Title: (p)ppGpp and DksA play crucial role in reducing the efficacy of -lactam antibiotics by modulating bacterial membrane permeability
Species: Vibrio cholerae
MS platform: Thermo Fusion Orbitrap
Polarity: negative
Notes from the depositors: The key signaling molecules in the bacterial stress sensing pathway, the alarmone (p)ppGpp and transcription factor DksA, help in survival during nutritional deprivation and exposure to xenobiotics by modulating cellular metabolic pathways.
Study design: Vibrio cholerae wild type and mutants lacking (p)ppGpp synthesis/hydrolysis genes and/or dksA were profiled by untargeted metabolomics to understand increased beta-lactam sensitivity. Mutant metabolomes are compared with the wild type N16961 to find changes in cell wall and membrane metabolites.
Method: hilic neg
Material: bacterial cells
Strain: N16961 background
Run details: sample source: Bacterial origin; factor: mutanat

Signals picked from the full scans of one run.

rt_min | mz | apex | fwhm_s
1.49 | 314.8850 | 8.9e3 | 11
1.49 | 164.0716 | 6.7e3 | 14
1.49 | 123.9019 | 5.8e3 | 19
1.49 | 338.9294 | 4.8e3 | 7
1.52 | 317.0992 | 4.1e4 | 11
1.52 | 340.1264 | 2.9e4 | 14
1.52 | 303.0836 | 2.2e4 | 11
1.52 | 120.9276 | 1.9e4 | 14
1.52 | 116.9723 | 1.9e4 | 21
1.52 | 134.9432 | 1.7e4 | 23
1.52 | 102.9566 | 1.5e4 | 11
1.52 | 257.0780 | 1.3e4 | 11
1.52 | 290.8406 | 1.2e4 | 7
1.52 | 300.8693 | 1.0e4 | 9
1.52 | 292.8378 | 8.7e3 | 11
1.52 | 88.0402 | 8.7e3 | 28
1.52 | 91.0300 | 8.1e3 | 37
1.52 | 249.9530 | 6.5e3 | 7
1.52 | 142.0508 | 6.5e3 | 25
1.52 | 276.8249 | 6.4e3 | 9
1.52 | 266.7961 | 6.3e3 | 7
1.52 | 96.0089 | 6.2e3 | 30
1.52 | 110.0358 | 5.2e3 | 14
1.55 | 138.0559 | 3.4e4 | 23
1.55 | 135.9208 | 2.2e4 | 12
1.55 | 87.0450 | 2.0e4 | 28
1.55 | 320.0737 | 1.9e4 | 11
1.55 | 147.0298 | 1.5e4 | 16
1.55 | 106.0409 | 1.2e4 | 21
1.55 | 137.9178 | 8.5e3 | 9
1.55 | 268.7932 | 7.9e3 | 9
1.55 | 192.9586 | 7.2e3 | 18
1.55 | 234.1582 | 7.1e3 | 27
1.55 | 160.9113 | 5.0e3 | 11
1.58 | 96.9696 | 4.5e4 | 19
1.58 | 259.8163 | 3.7e4 | 7
1.58 | 117.9285 | 3.0e4 | 19
1.58 | 119.9468 | 2.7e4 | 11
1.58 | 118.9181 | 2.7e4 | 27
1.58 | 558.4893 | 2.5e4 | 11
1.58 | 390.6556 | 2.3e4 | 7
1.58 | 466.5854 | 2.3e4 | 9
1.58 | 392.6528 | 2.1e4 | 9
1.58 | 464.5880 | 2.1e4 | 11
1.58 | 468.5827 | 1.8e4 | 9
1.58 | 241.0830 | 1.7e4 | 11
1.58 | 201.8021 | 1.7e4 | 7
1.58 | 540.5182 | 1.6e4 | 11
1.58 | 98.9667 | 1.6e4 | 18
1.58 | 630.4248 | 1.6e4 | 11
1.58 | 542.5156 | 1.5e4 | 9
1.58 | 114.9339 | 1.4e4 | 21
1.58 | 538.5211 | 1.4e4 | 9
1.58 | 614.4509 | 1.3e4 | 7
1.58 | 616.4481 | 1.1e4 | 7
1.58 | 150.0018 | 1.1e4 | 37
1.58 | 708.3521 | 1.1e4 | 9
1.58 | 213.8798 | 9.8e3 | 12
1.58 | 690.3806 | 9.5e3 | 12
1.58 | 688.3837 | 9.0e3 | 7
1.58 | 634.4192 | 9.0e3 | 14
1.58 | 118.9268 | 8.6e3 | 16
1.58 | 391.0212 | 7.5e3 | 34
1.58 | 169.8772 | 7.1e3 | 14
1.58 | 702.3600 | 7.0e3 | 7
1.58 | 346.9283 | 7.0e3 | 19
1.58 | 248.9734 | 6.7e3 | 25
1.58 | 380.8894 | 5.2e3 | 14
1.58 | 672.4696 | 5.2e3 | 16
1.61 | 408.6269 | 5.4e4 | 7
1.61 | 316.7230 | 5.4e4 | 9
1.61 | 406.6297 | 5.2e4 | 9
1.61 | 132.9000 | 5.1e4 | 18
1.61 | 336.6916 | 4.9e4 | 9
1.61 | 482.5595 | 4.6e4 | 9
1.61 | 318.7203 | 4.4e4 | 9
1.61 | 480.5622 | 3.9e4 | 9
1.61 | 484.5568 | 3.9e4 | 9
1.61 | 137.8917 | 3.5e4 | 18
1.61 | 170.9968 | 3.4e4 | 12
1.61 | 242.7903 | 3.3e4 | 9
1.61 | 166.8344 | 3.2e4 | 7
1.61 | 556.4922 | 3.1e4 | 9
1.61 | 314.7259 | 2.8e4 | 9
1.61 | 410.6241 | 2.4e4 | 11
1.61 | 404.6325 | 2.3e4 | 7
1.61 | 240.7933 | 2.3e4 | 9
1.61 | 231.0446 | 2.2e4 | 14
1.61 | 554.4948 | 1.9e4 | 11
1.61 | 262.7588 | 1.9e4 | 9
1.61 | 486.5542 | 1.8e4 | 7
1.61 | 320.7174 | 1.7e4 | 11
1.61 | 632.4218 | 1.6e4 | 9
1.61 | 478.5649 | 1.6e4 | 9
1.61 | 706.3545 | 1.6e4 | 7
1.61 | 128.9990 | 1.4e4 | 7
1.61 | 192.0336 | 1.4e4 | 11
1.61 | 412.6214 | 1.4e4 | 7
1.61 | 704.3573 | 1.4e4 | 9
1.61 | 388.6584 | 1.3e4 | 9
1.61 | 168.8575 | 1.3e4 | 9
1.61 | 560.4865 | 1.3e4 | 11
1.61 | 281.0370 | 1.3e4 | 9
1.61 | 220.0286 | 1.2e4 | 14
1.61 | 244.7875 | 1.2e4 | 11
1.61 | 135.9708 | 1.2e4 | 37
1.61 | 338.6889 | 1.1e4 | 11
1.61 | 241.1195 | 1.1e4 | 12
1.61 | 242.9854 | 1.1e4 | 50
1.61 | 267.0213 | 1.0e4 | 12
1.61 | 643.4349 | 1.0e4 | 21
1.61 | 300.7490 | 9.7e3 | 7
1.61 | 159.8450 | 8.3e3 | 11
1.61 | 186.0408 | 8.2e3 | 21
1.61 | 301.1044 | 8.1e3 | 12
1.61 | 326.1879 | 7.8e3 | 25
1.61 | 181.0505 | 7.7e3 | 23
1.61 | 124.0402 | 6.3e3 | 25
1.61 | 182.0458 | 6.2e3 | 12
1.61 | 552.4979 | 6.1e3 | 9
1.61 | 188.0564 | 6.1e3 | 9
1.64 | 115.9205 | 5.0e4 | 19
1.64 | 208.9346 | 3.4e4 | 14
1.64 | 222.9681 | 3.2e4 | 18
1.64 | 186.8284 | 3.0e4 | 11
1.64 | 166.8351 | 2.8e4 | 16
1.64 | 164.8379 | 2.2e4 | 16
1.64 | 100.9335 | 2.0e4 | 18
1.64 | 136.8928 | 1.9e4 | 18
1.64 | 96.9220 | 1.8e4 | 23
1.64 | 166.8605 | 1.7e4 | 11
1.64 | 202.9605 | 1.5e4 | 14
1.64 | 329.1528 | 1.3e4 | 48
1.64 | 158.8466 | 1.3e4 | 25
1.64 | 300.1931 | 1.2e4 | 16
1.64 | 168.8319 | 1.1e4 | 12
1.64 | 161.8423 | 1.1e4 | 19
1.64 | 221.9707 | 9.6e3 | 9
1.64 | 159.0298 | 8.9e3 | 16
1.64 | 736.4098 | 8.6e3 | 25
1.64 | 116.0038 | 8.6e3 | 7
1.64 | 185.1547 | 7.3e3 | 27
1.64 | 163.8393 | 7.2e3 | 11
1.64 | 222.0773 | 6.9e3 | 7
1.64 | 114.0195 | 6.7e3 | 23
1.67 | 110.8998 | 4.8e4 | 41
1.67 | 112.8969 | 4.2e4 | 41
1.67 | 449.1739 | 3.5e4 | 41
1.67 | 166.9837 | 1.9e4 | 28
1.67 | 210.9316 | 1.3e4 | 9
1.67 | 215.0231 | 1.2e4 | 19
1.67 | 295.0163 | 1.1e4 | 16
1.67 | 130.9572 | 8.6e3 | 64
1.67 | 312.1722 | 7.7e3 | 27
1.67 | 177.0403 | 7.6e3 | 32
1.70 | 146.8666 | 2.7e4 | 41
1.70 | 130.8890 | 2.0e4 | 25
1.70 | 128.8920 | 1.8e4 | 41
1.70 | 364.2990 | 1.5e4 | 11
1.70 | 392.3302 | 9.2e3 | 7
1.70 | 336.1698 | 8.0e3 | 12
1.70 | 159.9391 | 7.9e3 | 18
1.70 | 410.2396 | 5.0e3 | 9
1.73 | 842.9862 | 1.1e4 | 28
1.73 | 111.0059 | 1.0e4 | 12
1.73 | 183.0065 | 5.6e3 | 9
1.73 | 406.9495 | 4.9e3 | 19
1.76 | 336.2677 | 2.5e4 | 14
1.76 | 202.0277 | 1.7e4 | 11
1.76 | 148.8637 | 7.4e3 | 12
1.79 | 99.0086 | 4.7e4 | 27
1.79 | 112.0168 | 4.1e4 | 14
1.79 | 114.8940 | 8.9e3 | 12
1.79 | 230.1592 | 8.7e3 | 12
1.79 | 173.0041 | 8.7e3 | 16
1.79 | 338.2648 | 7.6e3 | 11
1.79 | 100.0038 | 5.1e3 | 12
1.82 | 148.9936 | 2.4e4 | 18
1.82 | 111.0054 | 1.1e4 | 11
1.82 | 111.0089 | 9.5e3 | 11
1.82 | 168.0665 | 8.6e3 | 14
1.82 | 124.9913 | 7.6e3 | 9
1.82 | 182.0225 | 7.6e3 | 7
1.82 | 791.3145 | 5.1e3 | 9
1.85 | 844.9834 | 2.0e4 | 30
1.85 | 845.6485 | 1.4e4 | 32
1.85 | 111.0341 | 1.4e4 | 12
1.85 | 93.0456 | 1.2e4 | 21
1.85 | 843.2389 | 1.1e4 | 28
1.85 | 841.7412 | 1.1e4 | 11
1.85 | 505.3016 | 9.6e3 | 27
1.85 | 344.2131 | 6.9e3 | 11
1.88 | 216.9055 | 1.7e4 | 34
1.88 | 163.9021 | 1.2e4 | 32
1.88 | 514.6611 | 7.0e3 | 16
1.91 | 214.9085 | 1.4e4 | 32
1.91 | 384.4834 | 1.3e4 | 23
1.91 | 227.0674 | 1.0e4 | 25
1.91 | 980.3468 | 8.9e3 | 16
1.91 | 979.0168 | 8.3e3 | 9
